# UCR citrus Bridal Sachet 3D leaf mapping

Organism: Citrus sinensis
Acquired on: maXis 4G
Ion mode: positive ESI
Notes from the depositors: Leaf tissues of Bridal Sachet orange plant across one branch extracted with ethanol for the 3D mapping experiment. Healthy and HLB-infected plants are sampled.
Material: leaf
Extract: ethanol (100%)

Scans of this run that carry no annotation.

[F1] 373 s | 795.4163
93.0733:73 121.9808:165 301.0943:145 349.2383:88 411.1055:124 437.2034:150 443.1805:73 469.2057:135 485.1986:73 487.2161:75 623.3069:98 667.3383:94 707.4029:94 709.3494:193 711.3685:77 778.4135:107 792.4174:111 795.4150:999

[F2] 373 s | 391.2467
152.0592:86 165.0811:82 169.0183:95 227.1043:105 232.9724:101 297.1778:89 329.1356:187 331.0763:298 332.0948:155 342.0754:111 343.0465:95 359.0733:469 360.0775:86 374.1075:143 388.0702:133 389.1247:818 389.1959:95 391.2458:999

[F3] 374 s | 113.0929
90.9396:106 95.0819:36 96.0293:55 113.0936:999

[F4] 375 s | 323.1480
135.1147:52 136.9346:72 184.0116:87 189.0141:58 193.0991:81 221.0518:110 237.0697:92 238.9360:87 251.0916:49 252.7144:95 273.1849:72 281.1047:61 285.1151:90 289.0168:55 302.9510:69 306.0627:92 320.9297:92 323.1479:999

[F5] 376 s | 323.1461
85.0231:76 149.0087:142 167.1102:118 190.0908:137 195.0141:118 206.0140:62 206.0630:128 248.9935:57 253.0264:57 267.0822:312 293.1424:99 321.1813:170 323.1431:999

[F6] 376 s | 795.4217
141.0431:125 233.1756:132 267.1610:170 390.2268:170 401.1426:125 405.2336:159 439.1953:201 469.2080:132 501.3052:132 541.2280:220 559.3751:132 598.2930:129 667.3057:155 707.3884:144 709.3343:155 791.4148:261 792.4089:178 795.4186:999

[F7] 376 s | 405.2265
147.1175:83 212.1046:100 231.1751:93 245.0786:93 267.1679:90 273.1013:152 277.1309:107 285.1042:211 286.1061:128 295.0614:104 299.0641:121 309.1750:97 330.0662:86 359.1752:100 387.1498:93 389.1833:107 403.1329:183 405.2244:999

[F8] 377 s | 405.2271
113.0274:81 121.0999:81 149.0118:110 173.0565:102 187.1354:83 241.0695:125 244.0626:91 268.9840:97 285.1031:97 285.1244:86 286.9223:89 287.1167:196 358.1561:81 358.9346:99 367.1805:94 373.0922:83 387.2169:99 405.2283:999

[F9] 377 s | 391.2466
134.9270:64 149.0016:76 149.0241:71 149.0924:51 179.0352:64 186.0624:51 202.1028:71 254.0533:90 275.0859:49 331.0947:59 334.3183:54 341.0684:71 342.0226:64 359.0701:217 359.1093:54 374.1047:117 389.1194:596 391.2457:999

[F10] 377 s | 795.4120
131.0814:173 135.0799:118 203.1481:96 271.1150:96 317.0794:100 407.2395:103 437.1909:214 439.1958:122 461.7024:122 469.1981:140 541.2243:284 545.1561:122 647.3784:114 667.3326:291 791.4050:107 791.4417:173 793.4470:151 795.4127:999

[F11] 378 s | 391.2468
191.1038:55 273.0491:48 279.9452:38 285.0434:41 285.1050:44 297.1620:44 313.0690:45 327.0746:41 328.0922:38 331.1857:41 332.0900:51 356.0862:67 359.0792:230 360.0868:70 374.0985:39 375.2207:38 389.1250:577 391.2498:999

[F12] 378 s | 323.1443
81.0611:61 147.0548:177 148.0618:168 161.0096:84 202.9464:140 221.1352:93 239.1292:112 254.8802:98 285.7102:121 286.2022:51 287.7813:84 294.9744:107 303.1373:61 321.2043:51 323.1464:999

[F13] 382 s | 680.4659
89.0548:67 137.0906:101 177.1188:57 280.9450:67 299.9224:70 335.2522:57 357.9622:62 397.2049:83 418.9926:91 448.2746:65 470.9977:85 472.9440:67 497.3343:57 531.3436:57 539.9150:65 617.2190:96 678.8842:72 680.4628:999

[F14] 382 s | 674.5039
115.0735:162 117.0846:312 146.1054:212 175.1301:262 189.0063:134 292.2142:140 345.1030:218 421.8828:140 465.3368:229 479.1981:156 483.3402:156 491.2356:140 533.0888:140 586.6708:140 657.4657:447 658.4557:179 667.2601:179 674.5116:999

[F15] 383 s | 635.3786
81.0637:105 189.1158:131 214.0684:126 261.0964:101 269.1260:190 272.1355:118 323.1548:219 367.1535:110 370.0500:101 397.9222:101 459.4521:105 545.7541:126 573.3445:101 584.2784:114 632.4003:160 633.3499:219 633.3860:400 635.3809:999

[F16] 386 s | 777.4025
96.0471:77 133.0967:57 259.0987:57 268.1625:150 349.1642:53 355.1538:71 427.1376:77 438.2044:67 469.2083:158 550.2594:65 559.3751:63 585.3835:57 623.7164:61 652.2818:67 693.9603:55 713.7450:81 775.4042:113 777.4048:999

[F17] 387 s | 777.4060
125.0939:77 173.0905:74 193.0432:68 257.1660:111 292.2045:77 316.1157:74 319.0703:74 365.2336:71 379.1131:77 379.1973:97 389.2414:151 469.2119:131 596.0930:83 693.9796:117 735.0949:86 736.0224:74 775.3841:97 777.3997:999

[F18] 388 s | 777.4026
103.0697:77 198.0440:51 324.1681:49 359.2229:49 370.9563:63 410.1821:51 453.9566:58 467.1866:61 468.1721:63 470.2113:51 487.2540:63 549.2743:51 552.2859:56 625.2207:70 693.9905:149 736.0317:82 775.3806:135 777.4069:999

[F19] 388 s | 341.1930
144.9735:98 154.1294:121 159.1172:62 185.9132:66 208.1387:101 223.0871:82 223.1341:999 247.0471:90 247.9694:98 257.0645:62 263.0709:74 263.1668:121 283.2079:78 317.1211:105 321.2424:82 327.1961:43 337.3015:59 341.1896:140

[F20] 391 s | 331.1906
145.0837:59 149.0597:85 174.9005:96 210.0216:96 224.9360:81 235.0629:63 240.2524:114 263.0112:59 284.0950:88 313.2853:59 327.2030:70 329.0673:59 329.1626:66 329.2008:41 331.1932:999

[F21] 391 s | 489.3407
79.0485:53 89.0558:60 121.0627:53 177.1137:140 231.0157:48 233.1789:39 262.9067:39 271.0560:58 276.1563:58 279.9843:72 286.1004:43 382.0110:58 397.1832:39 425.1072:55 427.2668:51 486.3971:51 487.3196:97 489.3386:999

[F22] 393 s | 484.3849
87.0421:136 99.0785:131 101.1045:122 111.0775:145 117.0872:565 159.1293:136 175.1295:430 199.1115:127 217.1725:167 232.1523:136 233.1746:199 323.1887:145 333.2618:122 438.1247:154 467.3607:782 471.3362:154 481.2653:190 484.3882:999

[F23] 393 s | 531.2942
123.0782:54 145.1194:80 195.1047:72 232.1227:54 239.0971:52 281.1765:56 298.8834:52 299.1040:56 303.1579:84 306.8756:58 335.3132:60 402.2204:58 424.9167:66 433.1114:56 438.1717:52 515.3718:174 529.2543:76 531.2935:999

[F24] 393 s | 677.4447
113.0545:49 130.0508:61 147.1205:59 202.0488:57 248.0604:51 301.0660:55 323.1607:51 325.3781:57 474.1581:61 546.1693:79 546.5083:63 579.1104:61 579.1841:49 611.1404:49 613.3220:63 664.4278:49 673.3535:65 677.4407:999

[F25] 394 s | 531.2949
92.0522:59 121.0613:57 133.0977:44 157.0962:44 180.1357:52 233.1889:50 247.0909:49 247.1300:74 251.1227:50 253.0427:59 259.9964:45 294.0637:47 303.1594:97 307.1508:45 469.9556:50 515.3564:101 525.2747:59 531.2976:999

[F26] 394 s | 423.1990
135.0079:69 141.0677:108 157.1079:97 158.9661:87 218.9956:62 229.0383:62 232.9664:55 277.0493:80 307.2155:52 308.1228:49 321.2048:49 369.1582:73 421.2725:42 423.2003:999

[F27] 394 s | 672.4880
87.0758:175 117.0871:210 175.1357:573 176.1259:168 228.9538:182 269.1695:293 303.0810:168 426.7057:251 507.8759:203 525.2838:182 539.1387:189 555.1736:182 559.0729:182 623.5510:217 638.4716:175 669.4194:999 670.4308:440 672.4924:692

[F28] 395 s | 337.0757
109.1018:77 119.0747:56 173.1319:51 224.0652:46 228.0418:54 231.0010:54 260.9380:69 272.0018:46 281.0528:56 282.9036:41 289.2495:31 290.9788:64 301.0661:41 318.8336:56 335.2010:51 337.0733:999

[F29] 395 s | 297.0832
211.0145:93 223.0249:76 225.0416:338 226.0414:95 227.0364:72 228.9997:126 241.0179:69 248.9923:91 266.9972:760 268.0106:67 281.0498:189 281.9973:72 282.0547:93 283.0316:999 284.0315:392 284.0896:67 285.0060:160 285.0985:78

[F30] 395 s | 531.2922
119.0855:39 222.0757:62 227.1261:37 239.1127:59 247.1337:64 274.0610:45 277.2209:71 355.1254:34 378.2217:33 402.2231:51 408.1900:39 414.0250:36 431.2577:40 446.9804:43 501.0051:34 513.3284:36 515.3646:43 531.2914:999

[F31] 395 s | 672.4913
116.0514:214 117.0645:193 173.1069:207 175.1328:179 233.1748:317 291.2160:158 333.9349:186 342.9571:179 355.0120:193 370.8494:200 393.0316:165 582.9921:165 622.0206:200 627.7158:172 669.4154:682 669.4854:234 670.4338:482 672.4890:999

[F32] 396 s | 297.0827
182.9564:62 194.9935:70 205.0183:75 207.0331:115 225.0422:587 226.0444:116 227.0223:178 264.9823:68 265.0225:195 267.0001:759 267.9991:132 269.0029:118 281.0520:426 282.0496:200 283.0281:999 284.0346:183 285.0296:228 297.0789:128

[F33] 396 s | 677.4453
200.1504:41 270.8680:38 281.1731:41 333.9557:39 337.2015:51 342.1050:57 365.1557:50 378.2107:51 445.6998:50 467.2317:41 487.3345:53 559.0086:39 612.1636:43 628.9196:41 645.9394:39 660.4432:67 675.4386:103 677.4403:999

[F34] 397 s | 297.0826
192.9125:122 207.0955:177 209.0062:270 224.9716:126 225.0412:476 227.0274:223 229.0002:148 230.9420:139 248.9892:236 261.1030:126 265.0138:396 267.0019:948 268.9924:185 281.0508:531 282.0580:202 283.0315:999 284.0276:628 285.0267:219

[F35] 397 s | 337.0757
107.0840:51 121.0975:89 123.0400:42 153.1237:42 179.0249:57 196.0336:66 219.0886:55 226.0420:44 227.0401:47 228.0396:38 228.0625:57 229.0257:66 244.0587:49 277.0691:53 284.0167:51 299.0583:51 302.2173:42 337.0750:999

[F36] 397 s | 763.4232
85.0220:42 128.0530:47 237.9687:42 259.2047:53 301.1703:47 303.0028:40 368.0868:42 383.1670:52 469.2141:82 491.1303:57 521.1837:82 535.1821:42 536.2875:42 544.3730:98 686.2877:49 760.2858:43 761.4146:79 763.4222:999

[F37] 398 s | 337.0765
147.0880:35 148.0771:27 149.0926:21 195.0055:27 200.8573:21 201.0815:45 226.0409:80 261.0696:27 263.0037:24 268.9486:25 273.1805:22 281.0004:34 282.1481:22 296.0935:31 316.1685:35 321.2467:25 335.2220:55 337.0771:999

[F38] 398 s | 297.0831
123.0414:360 212.0255:270 223.0196:198 225.0455:414 231.0484:216 251.1822:216 265.0162:333 267.0027:864 267.9948:279 270.9814:288 273.1503:252 281.0114:252 281.1560:270 283.0314:999 284.0210:405 284.1006:333 293.0012:225 295.1179:270

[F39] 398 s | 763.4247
109.0990:119 194.1320:70 353.0722:168 383.1095:70 404.2807:91 431.1115:77 457.2252:77 469.2026:219 479.2650:91 521.1826:103 535.3029:79 550.1654:103 585.0118:72 610.0120:75 675.0649:91 761.2562:121 761.4398:156 763.4262:999

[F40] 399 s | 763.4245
127.0343:64 143.0037:53 173.1352:52 229.1392:75 253.1487:59 315.1009:55 327.0846:57 385.1160:52 444.1559:53 446.2155:53 465.2146:74 469.2083:134 535.2802:105 536.3029:70 545.3749:77 659.0007:55 761.2390:85 763.4266:999

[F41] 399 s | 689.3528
133.0803:44 145.1028:63 153.0053:46 172.0663:46 210.0164:51 245.1062:44 247.1363:85 281.1107:66 351.0031:48 451.9519:46 464.2184:63 465.2201:85 504.0096:48 505.1592:49 525.3629:80 527.3026:65 601.2528:49 689.3536:999

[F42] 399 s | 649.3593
89.0560:197 123.0827:302 133.1036:160 145.0990:231 147.1133:176 175.1172:164 177.1297:185 189.1286:155 207.1419:235 281.1761:999 282.1791:323 487.3085:508 488.3090:315 567.3254:214 568.3205:248 585.3472:176 596.3173:168 649.3514:164

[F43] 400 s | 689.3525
85.0273:48 145.1017:56 147.0736:35 148.1208:35 253.1490:38 255.1583:37 263.1001:37 271.1515:49 274.0161:41 275.1411:34 323.2013:38 423.3018:45 465.2036:123 527.2946:56 529.3478:35 542.3763:38 641.3615:38 689.3564:999

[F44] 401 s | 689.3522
87.0403:108 132.9277:131 211.1483:122 325.1019:122 338.1173:183 364.2055:155 399.2069:122 437.2570:145 444.2363:127 460.0639:127 465.2088:174 473.1154:113 493.7571:141 529.3552:145 621.1075:117 638.1174:160 667.3651:113 689.3430:999

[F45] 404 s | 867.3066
159.1168:63 165.0136:51 183.0249:51 241.0726:118 258.9725:51 333.2497:57 373.0948:524 374.0981:219 403.1402:999 404.1459:305 405.1753:59 417.1198:87 419.1196:59 447.1619:158 448.1704:93 567.3191:53 588.0593:55 863.3251:69

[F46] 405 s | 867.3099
179.1030:42 211.0201:91 241.0717:144 258.0653:44 373.0929:289 374.0915:96 388.1186:77 403.1392:999 404.1462:226 405.1388:51 447.1688:224 448.1689:57 545.3237:49 553.1970:74 693.3203:45 743.2283:44 763.5568:41 865.4340:45

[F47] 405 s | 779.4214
200.0256:133 349.1600:172 351.0287:177 352.2655:153 385.2019:246 465.2091:226 470.2131:167 527.4025:212 544.3686:133 681.3138:133 693.3464:999 694.3595:645 762.4022:409 775.3868:153 776.3746:207 776.4249:167 777.4149:354 779.4224:822

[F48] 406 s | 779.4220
140.0646:132 322.1765:155 421.0733:141 483.2242:164 487.4390:137 546.9159:155 561.9399:160 584.2604:146 600.3223:173 692.3421:155 693.3501:807 693.9833:237 694.3591:141 713.3133:128 775.3882:287 775.4174:287 776.3958:196 779.4166:999

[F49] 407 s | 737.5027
117.0616:70 151.0976:68 194.1390:64 212.1343:61 294.9322:61 447.2159:79 479.3026:91 480.2758:64 541.3087:70 559.3518:93 573.3673:75 617.3636:75 644.0031:64 645.2018:70 717.4088:86 733.5392:68 734.4818:68 737.5110:999

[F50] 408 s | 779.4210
132.0976:107 270.1792:140 285.1601:104 286.9576:114 301.1038:101 465.2223:214 469.2053:136 607.2984:204 674.1121:110 693.3451:318 693.9841:114 694.2347:107 694.3674:211 775.3750:217 775.4228:117 776.4257:136 776.4515:143 779.4128:999

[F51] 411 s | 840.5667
89.0571:143 173.0414:100 201.0478:121 221.1464:121 277.2166:107 283.1755:89 287.1331:89 315.1894:107 328.2445:107 361.0666:107 453.0309:143 455.2189:111 472.9023:89 586.3723:107 783.8437:118 795.3373:93 823.5517:239 840.5659:999

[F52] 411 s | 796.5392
81.0633:104 89.0547:156 131.0591:108 133.0863:198 177.1106:104 177.1259:101 197.0706:94 210.0448:94 309.1953:97 351.1012:101 351.1844:118 355.1617:104 369.0907:132 470.9938:101 585.3956:108 586.4120:153 793.4628:194 796.5397:999

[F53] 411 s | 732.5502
97.0590:291 175.1318:833 176.1387:302 221.1436:364 297.9998:250 334.1758:302 367.2722:302 414.0239:260 466.3695:562 466.9977:270 541.3789:468 546.2092:364 572.3733:333 638.0692:270 715.5037:489 728.4310:260 730.4391:364 732.5571:999

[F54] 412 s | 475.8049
89.0561:718 103.0336:195 133.0849:999 146.0902:402 147.0784:350 177.1072:264 221.1317:201 259.2113:258 265.1608:224 283.1766:195 304.1961:247 305.1610:258 346.2433:247 348.2208:356 349.1725:195 370.2357:190 438.2479:207 467.2911:258

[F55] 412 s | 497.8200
87.0380:270 89.0545:999 102.0634:541 133.0840:506 148.0817:375 177.1090:791 210.1178:569 243.1456:326 261.1236:395 293.2082:298 305.1538:305 326.2057:430 370.2490:278 393.2073:541 415.2375:444 437.2344:368 481.2656:465 489.3074:631

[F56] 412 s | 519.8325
89.0542:953 133.0828:999 166.0903:341 177.1116:323 188.1036:456 207.0571:352 221.1413:323 232.1306:473 254.1446:416 265.1657:514 307.1692:312 326.2076:318 349.1720:479 511.3146:797 511.8287:300 512.3102:271 517.2679:323 517.3621:289

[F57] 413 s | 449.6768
76.0363:100 84.0383:262 130.0458:377 177.0341:167 199.0519:53 244.0493:59 252.1002:66 385.1549:56 388.1533:82 412.1481:56 412.6748:62 418.6549:57 432.1571:53 433.6624:59 441.1648:108 447.1480:67 447.2225:59 449.6768:999

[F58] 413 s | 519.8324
89.0569:457 133.0826:999 155.0974:482 177.1111:868 188.1034:276 239.1499:356 261.1313:276 276.1602:381 301.7236:201 327.1978:321 346.2469:281 476.3046:236 481.2655:211 500.3198:256 503.3061:356 508.8349:216 509.3516:281 511.3211:356

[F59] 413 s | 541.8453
89.0544:428 133.0834:999 147.0798:495 188.1018:766 221.1387:304 233.0737:247 254.1442:428 259.2032:357 265.1647:290 276.1591:281 298.1785:257 437.2432:323 481.2577:419 498.5032:333 522.3456:233 533.3281:342 539.2972:357 539.3455:266

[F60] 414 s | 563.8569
89.0564:959 133.0841:672 144.0762:401 155.0945:892 177.1165:435 199.1211:406 210.1186:497 232.1287:305 243.1534:412 348.2263:384 481.2670:339 504.3197:310 547.3360:333 552.8696:356 555.3454:999 555.8444:310 561.3702:564 563.8570:531

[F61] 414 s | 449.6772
76.0368:120 84.0398:245 110.0578:45 130.0485:433 177.0310:131 238.1309:66 243.0437:89 244.1243:52 252.1072:67 289.1163:90 388.1536:50 396.1407:51 409.1508:57 409.6697:45 419.2260:44 441.1554:60 447.2450:42 449.6818:999

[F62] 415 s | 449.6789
84.0405:212 102.0485:189 130.0099:167 130.0456:999 135.0987:167 148.0483:201 173.0929:172 221.1221:224 241.0867:189 258.0331:178 273.1135:178 277.0154:178 293.2051:178 341.2871:201 406.8939:189 418.0537:184 434.2907:172 449.6773:878

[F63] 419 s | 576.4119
89.0562:180 123.1112:104 133.0669:132 144.0767:96 147.0816:108 205.1629:136 233.1993:96 254.1451:124 277.2184:165 279.1221:120 313.2701:96 347.1541:96 384.0703:104 447.2613:148 489.1728:104 559.3838:213 569.3231:120 576.4158:999

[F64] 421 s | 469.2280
130.0513:157 130.9297:143 133.0825:143 229.0701:143 262.9277:143 279.0322:162 298.1661:138 299.1139:243 322.1114:166 323.1271:157 413.2159:143 427.2029:152 448.0282:181 459.2808:157 460.2252:999 460.7287:457 467.2793:195 469.2300:761

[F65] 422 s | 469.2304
99.0395:145 147.0244:136 185.0165:150 233.1881:158 263.1022:145 269.1411:136 299.1204:326 302.1932:141 322.1102:163 331.0618:141 359.2002:207 434.0882:141 448.2356:154 460.2207:999 460.7256:682 461.2453:260 467.1983:158 469.2284:959

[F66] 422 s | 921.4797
185.9485:206 229.9217:248 245.9398:322 246.9185:229 247.9346:974 249.9278:215 250.9121:186 319.9355:274 321.9290:390 341.9451:198 433.9437:271 453.9402:186 565.9619:615 675.9777:198 677.9788:999 678.9539:305 789.9896:632 921.4833:827

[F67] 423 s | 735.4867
89.0519:54 140.0830:58 175.1302:65 177.1061:58 251.1192:82 277.2228:58 285.1608:71 326.0977:71 349.2335:65 475.3074:67 490.6938:73 521.4948:54 588.7049:65 643.4247:58 731.5496:73 732.5182:65 733.3412:62 735.4857:999

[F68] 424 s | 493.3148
118.9998:103 175.1400:135 233.1919:95 244.9056:140 330.0519:117 345.0955:85 361.2632:81 381.0994:135 401.0766:99 409.8179:122 419.2411:175 421.0497:85 423.1355:95 430.2888:158 449.6564:103 455.2905:95 473.2912:463 493.3159:999

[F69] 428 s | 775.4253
87.0407:104 93.0690:96 149.0879:96 186.1283:108 199.0908:131 206.0540:96 233.1791:104 239.9867:127 253.1453:96 282.1763:131 283.1210:135 283.1554:104 465.2092:188 562.0600:100 618.5743:119 677.3341:111 709.2576:127 775.4211:999

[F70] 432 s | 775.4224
117.0863:60 123.0770:64 149.1261:60 233.1879:105 282.1685:51 294.2224:77 297.1386:56 308.0171:60 336.0295:60 359.2206:154 435.3029:56 460.1733:71 465.0024:60 645.6450:66 693.3771:71 709.6163:71 773.4705:86 775.4223:999

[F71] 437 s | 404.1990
79.0498:827 85.0225:328 149.0903:328 201.1342:297 206.0443:359 217.0430:375 217.0771:359 247.0775:546 255.0312:328 299.1162:999 300.1234:406 315.1508:593 345.0715:671 348.1226:421 365.1758:421 373.0938:671 375.1184:437 381.1142:546

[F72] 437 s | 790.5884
117.0872:231 228.1255:136 286.9604:118 291.2126:132 301.0963:140 349.2346:114 407.1740:187 459.3222:129 495.2154:191 556.3762:140 565.2594:114 574.4004:125 607.9973:125 700.9435:110 705.3408:191 706.3456:114 774.5875:136 790.5870:999

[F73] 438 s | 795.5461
117.0858:108 117.1046:93 119.1085:65 121.0990:67 211.1366:73 375.1895:67 560.4002:69 663.3442:108 779.5192:136 789.6099:71 791.4083:95 791.6074:84 791.6686:77 792.4377:149 792.5887:75 793.4157:112 793.5528:84 795.5406:999

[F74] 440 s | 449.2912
81.0689:111 85.0251:87 133.0798:138 143.0103:69 169.0219:75 175.1159:69 184.9779:63 215.0919:66 229.1040:78 251.0929:75 257.0707:60 262.0434:60 307.9603:84 383.6916:60 390.9232:78 403.1031:69 440.2566:93 449.2906:999
